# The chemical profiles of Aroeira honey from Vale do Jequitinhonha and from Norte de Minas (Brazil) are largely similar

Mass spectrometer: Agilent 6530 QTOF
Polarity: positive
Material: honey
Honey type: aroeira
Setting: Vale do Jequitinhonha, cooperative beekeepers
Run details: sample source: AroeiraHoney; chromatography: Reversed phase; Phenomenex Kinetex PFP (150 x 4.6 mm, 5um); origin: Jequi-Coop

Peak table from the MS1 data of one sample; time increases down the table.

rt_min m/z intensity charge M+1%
11.09 471.180 1.4e3 - -
11.09 291.115 1.2e3 - -
11.10 387.095 4.1e3 - -
11.10 228.065 2.9e3 - -
11.10 366.114 1.1e3 - -
11.10 409.085 1.1e3 - -
11.10 351.133 2.5e3 - -
11.10 221.089 2.0e3 - -
11.10 345.152 2.0e3 - -
11.10 160.075 1.2e3 - -
11.10 128.142 1.1e3 - -
11.10 162.109 1.1e3 - -
11.11 121.063 4.2e3 - -
11.11 203.080 2.1e3 - -
11.11 391.128 1.5e3 - -
11.11 281.065 1.1e3 - -
11.12 285.127 2.0e3 - -
11.12 317.119 1.8e3 - -
11.12 407.128 1.5e3 - -
11.12 421.205 1.2e3 - -
11.12 327.142 1.2e3 - -
11.12 251.123 1.1e3 - -
11.13 287.146 1.8e3 - -
11.13 201.078 1.6e3 - -
11.14 344.150 3.8e3 - -
11.14 278.136 2.7e3 - -
11.14 158.059 1.6e3 - -
11.14 210.148 1.5e3 - -
11.14 251.126 1.1e3 - -
11.15 162.054 1.7e3 - -
11.15 281.046 1.1e3 - -
11.16 657.366 2.7e3 - -
11.16 148.038 2.1e3 - -
11.16 105.069 1.8e3 - -
11.16 393.188 1.4e3 - -
11.16 265.023 1.4e3 - -
11.16 303.144 1.3e3 - -
11.16 271.204 1.1e3 - -
11.16 340.178 3.3e3 - -
11.16 420.200 2.8e3 - -
11.16 444.245 2.5e3 - -
11.16 120.044 1.8e3 - -
11.16 127.038 1.3e3 - -
11.16 217.048 1.2e3 - -
11.16 114.091 1.2e3 - -
11.16 243.940 1.1e3 - -
11.17 553.281 4.9e3 1 26
11.17 362.216 3.4e3 - -
11.17 415.127 1.7e3 - -
11.17 309.126 1.6e3 - -
11.17 317.158 1.2e3 - -
11.18 123.115 2.3e3 - -
11.18 331.175 1.4e3 - -
11.18 308.089 1.2e3 - -
11.18 548.326 1.2e3 - -
11.18 279.159 1.2e3 - -
11.19 151.110 3.1e3 - -
11.19 445.176 3.0e3 1 47
11.19 305.064 2.2e3 - -
11.19 517.223 1.5e3 - -
11.19 182.189 1.5e3 - -
11.19 133.100 1.4e3 - -
11.19 317.121 1.3e3 - -
11.19 347.164 1.3e3 - -
11.19 229.142 1.3e3 - -
11.19 293.176 1.2e3 - -
11.19 335.141 1.1e3 - -
11.19 110.069 1.1e3 - -
11.20 459.162 3.6e3 1 21
11.20 248.092 3.1e3 - -
11.20 153.089 1.3e3 - -
11.20 169.122 1.3e3 - -
11.20 271.148 1.2e3 - -
11.20 163.121 1.1e3 - -
11.21 387.163 5.0e3 1 34
11.21 165.090 2.5e3 - -
11.21 251.089 2.4e3 - -
11.21 309.121 1.6e3 - -
11.21 105.033 1.4e3 - -
11.21 312.120 1.3e3 - -
11.21 160.075 1.2e3 - -
11.21 402.189 1.1e3 - -
11.21 335.099 3.8e3 - -
11.21 483.176 3.6e3 1 43
11.22 160.990 3.9e3 - -
11.22 149.060 2.1e3 - -
11.22 244.940 1.9e3 - -
11.22 182.190 1.5e3 - -
11.22 239.087 1.1e3 - -
11.23 360.274 1.5e3 - -
11.23 279.154 1.3e3 - -
11.23 325.116 1.2e3 - -
11.24 350.102 1.4e3 - -
11.24 489.164 1.2e3 - -
11.25 231.148 2.7e3 - -
11.25 371.165 2.4e3 - -
11.25 348.084 1.4e3 - -
11.25 446.795 1.3e3 - -
11.26 135.043 3.8e3 - -
11.26 255.087 1.4e3 - -
